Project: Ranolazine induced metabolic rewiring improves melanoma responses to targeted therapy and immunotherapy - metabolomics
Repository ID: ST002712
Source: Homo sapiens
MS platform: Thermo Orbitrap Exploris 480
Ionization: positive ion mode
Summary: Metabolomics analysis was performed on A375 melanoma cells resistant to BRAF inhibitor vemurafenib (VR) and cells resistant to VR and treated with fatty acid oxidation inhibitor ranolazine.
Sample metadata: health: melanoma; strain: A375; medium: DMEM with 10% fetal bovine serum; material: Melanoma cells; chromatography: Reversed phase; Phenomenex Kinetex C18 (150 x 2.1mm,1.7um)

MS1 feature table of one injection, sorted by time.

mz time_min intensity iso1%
363.311 2.64 2.3e5 -
155.129 2.64 2.1e5 -
177.113 2.64 1.4e5 -
195.123 2.64 1.3e5 -
194.140 2.64 1.2e5 -
284.295 2.64 1.1e5 -
180.124 2.64 8.6e4 -
192.124 2.64 8.4e4 -
407.279 2.64 8.3e4 -
178.109 2.64 7.2e4 -
208.156 2.64 6.8e4 -
333.335 2.64 5.4e4 -
790.537 2.64 5.3e4 -
188.093 2.64 4.8e4 -
114.103 2.65 1.6e5 -
154.134 2.65 1.2e5 -
407.337 2.65 6.7e4 -
135.079 2.65 1.5e5 -
167.093 2.65 1.3e5 -
175.098 2.65 1.2e5 -
120.056 2.65 8.9e4 -
154.097 2.65 7.8e4 -
108.056 2.65 5.6e4 -
162.090 2.65 5.3e4 -
197.103 2.65 5.2e4 -
200.093 2.66 6.8e4 -
380.337 2.66 1.1e6 22
386.296 2.66 8.5e4 -
150.128 2.66 5.2e4 -
364.314 2.66 5.2e4 -
336.311 2.66 4.3e5 23
186.981 2.66 2.3e5 -
725.557 2.66 1.1e5 -
427.245 2.66 1.1e5 43
422.290 2.66 8.0e4 -
798.540 2.66 5.6e4 -
209.946 2.66 5.2e4 -
139.963 2.66 4.9e4 -
69.045 2.67 2.7e5 -
217.105 2.67 1.0e5 -
115.123 2.67 8.7e4 -
399.764 2.67 7.7e4 -
121.966 2.67 6.4e4 -
112.112 2.67 3.9e5 -
102.128 2.67 1.9e5 -
820.584 2.67 5.1e4 -
406.748 2.68 1.1e5 -
226.012 2.68 6.1e4 -
123.079 2.68 5.3e5 -
68.049 2.68 8.3e4 -
87.092 2.69 1.1e6 4
128.118 2.69 9.1e5 -
97.076 2.69 6.5e5 -
126.103 2.69 6.3e5 -
184.985 2.69 5.6e5 7
112.087 2.69 4.5e5 -
122.071 2.69 3.1e5 -
70.065 2.69 3.0e5 -
125.107 2.69 1.4e5 -
141.102 2.69 6.2e4 -
103.956 2.69 5.5e4 -
90.977 2.69 1.2e5 -
112.519 2.69 5.1e4 -
95.061 2.70 2.8e5 -
125.071 2.70 1.3e5 -
140.082 2.70 8.5e5 5
336.326 2.70 5.9e5 21
376.319 2.70 1.8e5 23
341.266 2.70 2.8e5 14
167.129 2.70 2.5e5 -
151.098 2.70 2.0e5 -
319.284 2.70 1.8e5 19
90.008 2.70 1.6e5 -
227.124 2.70 1.6e5 -
181.145 2.70 1.3e5 -
179.129 2.70 1.2e5 -
88.112 2.70 8.0e4 -
196.156 2.70 7.9e4 -
193.145 2.70 5.9e4 -
129.102 2.70 5.4e4 -
191.129 2.70 5.1e4 -
429.261 2.70 5.1e4 -
222.171 2.70 4.9e4 -
788.557 2.70 4.9e4 -
220.156 2.70 4.8e4 -
166.134 2.71 6.8e4 -
248.170 2.71 4.9e4 -
427.303 2.71 2.8e5 19
387.311 2.71 6.4e4 -
229.141 2.71 5.8e4 -
422.348 2.71 4.9e4 -
111.522 2.72 1.2e5 -
297.240 2.73 5.8e4 -
156.150 2.73 4.9e4 -
184.986 2.74 4.9e5 -
478.322 2.74 3.1e5 -
227.410 2.74 9.7e4 -
111.092 2.74 5.4e5 -
110.071 2.74 4.9e5 -
90.507 2.74 1.2e5 -
352.321 2.74 8.9e4 -
247.167 2.75 3.5e5 -
110.018 2.75 7.0e4 -
374.303 2.75 5.2e4 -
427.246 2.75 5.0e4 -
98.512 2.75 1.1e6 -
111.020 2.75 9.3e5 -
326.378 2.75 1.6e5 -
393.740 2.75 1.2e5 -
479.325 2.75 1.1e5 -
239.664 2.75 1.1e5 -
771.574 2.75 8.5e4 -
614.484 2.75 6.5e4 -
570.458 2.76 1.6e5 26
112.018 2.76 4.1e5 -
795.069 2.77 5.5e4 -
128.118 2.77 1.1e6 -
526.431 2.77 3.6e5 32
113.107 2.77 3.3e5 -
130.134 2.77 5.0e4 -
153.113 2.78 4.1e5 -
167.129 2.78 1.9e5 -
151.098 2.78 1.7e5 -
152.118 2.78 1.3e5 -
181.145 2.78 1.1e5 -
115.050 2.78 9.3e4 -
117.066 2.78 5.7e4 -
536.166 2.78 1.0e5 -
86.060 2.78 5.3e4 -
482.405 2.79 7.9e5 27
487.361 2.79 2.0e5 25
444.338 2.79 1.5e5 -
531.387 2.79 6.4e4 -
110.071 2.79 6.6e5 -
101.071 2.79 4.9e5 -
131.082 2.79 2.4e5 -
98.071 2.79 2.1e5 -
86.079 2.79 1.8e5 -
129.066 2.79 1.7e5 -
142.098 2.79 6.3e4 -
126.103 2.79 7.0e5 -
111.092 2.79 6.5e5 7
97.076 2.79 5.6e5 -
112.087 2.79 5.2e5 -
163.098 2.79 5.0e5 -
99.092 2.79 3.3e5 -
122.071 2.79 3.2e5 -
254.645 2.79 2.5e5 25
313.274 2.79 2.3e5 19
850.251 2.79 2.2e5 83
140.118 2.79 2.1e5 -
155.129 2.79 2.1e5 -
161.082 2.79 1.5e5 -
114.103 2.79 1.4e5 -
107.061 2.79 1.4e5 -
160.074 2.79 1.1e5 -
194.140 2.79 1.0e5 -
142.134 2.79 1.0e5 -
179.129 2.79 9.2e4 -
150.103 2.79 7.8e4 -
103.087 2.79 7.3e4 -
239.237 2.79 6.2e4 -
139.098 2.79 5.9e4 -
127.123 2.79 5.2e4 -
642.437 2.80 6.7e5 39
234.132 2.80 4.8e5 31
331.284 2.80 3.4e5 17
647.392 2.80 3.4e5 43
188.000 2.80 1.6e5 -
704.452 2.80 1.3e5 51
358.244 2.80 9.0e4 -
135.079 2.80 8.3e4 -
140.068 2.80 7.9e4 -
213.619 2.80 7.8e4 -
378.330 2.80 5.9e4 -
235.132 2.80 5.1e4 -
326.305 2.80 5.0e4 -
381.131 2.80 4.9e4 -
668.452 2.80 8.1e4 43
753.525 2.80 6.4e4 -
663.366 2.80 5.9e4 -
420.332 2.81 7.6e4 -
425.287 2.81 5.3e4 -
443.334 2.81 5.8e5 -
355.282 2.81 3.8e5 19
439.382 2.81 3.1e5 17
766.537 2.81 8.1e4 -
206.140 2.81 6.8e4 -
558.343 2.81 6.0e4 -
533.280 2.81 5.8e4 -
716.212 2.81 5.3e4 -
98.512 2.82 9.6e5 -
350.327 2.82 6.7e5 -
399.308 2.82 5.0e5 23
377.326 2.82 2.4e5 -
714.214 2.82 1.2e5 -
111.522 2.82 7.0e4 -
74.096 2.82 3.0e5 -
90.008 2.82 1.3e5 -
783.069 2.83 5.1e4 -
333.300 2.84 1.4e5 19
107.061 2.84 1.3e5 -
351.330 2.84 1.3e5 -
610.184 2.84 1.0e5 50
226.952 2.84 4.9e4 -
111.020 2.84 8.7e5 -
450.379 2.84 5.2e5 31
715.214 2.84 8.0e4 -
99.014 2.84 6.0e4 -
554.176 2.85 2.6e5 42
371.101 2.85 8.4e4 -
278.132 2.85 5.1e4 -
227.410 2.85 1.1e5 -
816.589 2.85 5.0e4 -
647.392 2.86 1.7e5 47
455.334 2.86 5.8e4 -
188.000 2.86 3.2e5 -
572.895 2.86 6.7e4 68
571.886 2.86 6.2e4 61
234.132 2.87 9.7e5 30
254.645 2.87 3.0e5 35
71.060 2.87 6.5e4 -
558.879 2.87 6.1e4 38
737.025 2.87 5.2e4 103
100.063 2.87 1.2e5 -
85.040 2.87 1.1e5 -
123.079 2.88 6.6e5 -
135.079 2.88 9.8e4 -
767.542 2.88 9.5e4 -
782.061 2.88 8.1e4 -
140.082 2.88 1.1e6 -
523.383 2.88 5.2e5 62
683.544 2.88 2.8e5 40
96.068 2.88 2.1e5 -
114.074 2.88 2.0e5 -
379.259 2.88 1.5e5 -
84.510 2.88 1.3e5 -
96.056 2.88 1.1e5 -
72.044 2.88 1.1e5 -
235.132 2.88 1.0e5 -
805.556 2.88 8.8e4 -
348.311 2.88 6.9e4 -
688.521 2.88 6.1e4 102
793.559 2.88 6.6e4 71
726.561 2.88 4.9e4 -
239.237 2.89 2.4e5 -
233.134 2.89 7.0e4 -
769.053 2.89 6.1e4 -
67.042 2.89 5.6e4 -
378.757 2.89 3.5e5 -
357.246 2.89 7.8e4 -
724.017 2.89 5.3e4 -
255.645 2.90 9.3e4 -
738.033 2.90 6.2e4 -
162.090 2.90 5.2e4 -
399.308 2.91 8.7e4 31
423.308 2.92 4.8e4 -
128.118 2.92 6.9e5 -
126.103 2.92 5.4e5 -
110.071 2.92 4.0e5 -
153.113 2.92 3.6e5 -
167.129 2.92 2.0e5 -
155.129 2.92 1.8e5 -
169.145 2.92 1.5e5 -
70.065 2.92 1.4e5 -
140.118 2.92 1.2e5 -
181.145 2.92 8.5e4 -
394.353 2.93 1.1e5 -
438.379 2.93 9.4e4 28
788.557 2.93 4.8e4 56
186.981 2.93 7.7e4 -
508.303 2.93 5.0e4 -
754.536 2.93 8.5e5 45
780.552 2.93 8.1e5 56
425.215 2.93 7.7e5 -
182.985 2.93 4.6e5 -
256.264 2.93 2.8e5 19
830.568 2.93 2.0e5 -
141.959 2.93 1.8e5 -
752.521 2.93 1.2e5 -
376.176 2.93 8.4e4 -
350.327 2.93 7.4e4 -
740.521 2.93 6.0e4 -
86.953 2.93 5.5e4 -
536.165 2.93 4.8e4 -
728.521 2.94 2.3e5 -
804.552 2.94 1.7e5 -
381.131 2.94 1.3e5 -
90.507 2.94 6.6e4 -
740.557 2.94 4.9e4 54
284.331 2.96 1.8e5 -
101.035 2.96 1.3e5 -
778.537 2.96 1.1e5 55
540.447 2.96 4.8e4 -
140.082 2.96 1.0e6 7
97.076 2.96 5.2e5 -
146.980 2.96 3.4e5 7
101.071 2.96 3.2e5 -
98.071 2.96 3.0e5 -
122.071 2.96 2.7e5 -
136.087 2.96 2.0e5 -
151.098 2.96 1.9e5 -
426.218 2.96 1.8e5 18
149.082 2.96 1.7e5 -
167.093 2.96 1.2e5 -
610.184 2.96 1.1e5 48
109.076 2.96 1.1e5 -
100.039 2.96 1.0e5 -
175.098 2.96 1.0e5 -
96.056 2.96 1.0e5 -
729.524 2.96 9.3e4 -
138.066 2.96 9.0e4 -
148.087 2.96 8.1e4 -
120.056 2.96 7.3e4 -
152.082 2.96 7.1e4 -
200.093 2.96 6.0e4 -
188.093 2.96 5.1e4 -
87.092 2.97 1.0e6 -
123.079 2.97 6.7e5 5
111.092 2.97 5.1e5 -
112.087 2.97 4.7e5 -
95.061 2.97 3.2e5 -
138.103 2.97 1.7e5 -
131.082 2.97 1.7e5 -
114.103 2.97 1.6e5 -
70.065 2.97 1.5e5 -
129.066 2.97 1.3e5 -
152.118 2.97 1.2e5 -
125.107 2.97 1.1e5 -
72.081 2.97 1.1e5 -
101.107 2.97 1.0e5 -
76.039 2.97 9.5e4 -
496.421 2.97 8.3e4 -
149.095 2.97 6.9e4 -
103.087 2.97 6.8e4 -
154.098 2.97 6.3e4 -
140.068 2.97 1.6e5 -
452.395 2.98 1.6e5 23
457.350 2.98 1.3e5 22
753.525 2.98 5.5e4 -
89.507 2.99 6.4e5 -
408.368 2.99 2.1e5 26
413.324 2.99 1.6e5 -
369.298 3.00 1.6e5 21
161.082 3.01 1.7e5 -
175.098 3.01 8.4e4 -
685.436 3.01 1.5e5 49
81.046 3.02 5.0e4 -
111.092 3.02 3.0e5 6
95.061 3.02 2.6e5 -
114.074 3.03 1.4e5 -
376.319 3.04 5.6e4 -
408.309 3.04 1.4e5 28
146.980 3.05 4.6e5 -
277.128 3.05 2.6e5 -
226.180 3.05 1.9e5 -
364.342 3.05 1.7e5 23
171.149 3.05 1.6e5 -
228.196 3.05 1.0e5 -
209.154 3.05 6.2e4 -
175.098 3.05 8.3e4 -
162.090 3.05 5.3e4 -
157.050 3.05 4.9e4 -
128.118 3.06 5.3e5 -
110.522 3.06 1.3e5 -
100.112 3.07 1.6e5 -
195.123 3.07 6.3e4 -
84.510 3.08 9.0e4 -
111.020 3.08 3.6e5 -
131.082 3.08 1.3e5 -
129.066 3.08 1.0e5 -
343.286 3.08 8.8e4 -
76.039 3.08 8.7e4 -
241.140 3.08 6.9e4 -
145.986 3.08 5.0e4 -
112.112 3.09 2.5e5 -
184.986 3.09 1.9e5 -
102.128 3.09 1.5e5 -
87.092 3.10 7.8e5 -
128.118 3.10 6.5e5 7
126.103 3.10 4.3e5 -
111.092 3.10 4.0e5 6
110.071 3.10 3.9e5 -
112.087 3.10 3.2e5 -
153.113 3.10 2.7e5 -
99.092 3.10 1.9e5 -
70.065 3.10 1.5e5 -
167.129 3.10 1.5e5 -
455.334 3.10 1.5e5 36
140.118 3.10 1.4e5 -
72.081 3.10 1.0e5 -
101.107 3.10 9.4e4 -
450.379 3.10 9.1e4 22
86.079 3.10 9.0e4 -
130.533 3.10 6.5e4 -
97.076 3.10 5.1e5 4
228.196 3.10 2.9e5 15
122.071 3.10 2.4e5 -
244.191 3.10 1.7e5 -
226.180 3.10 1.6e5 15
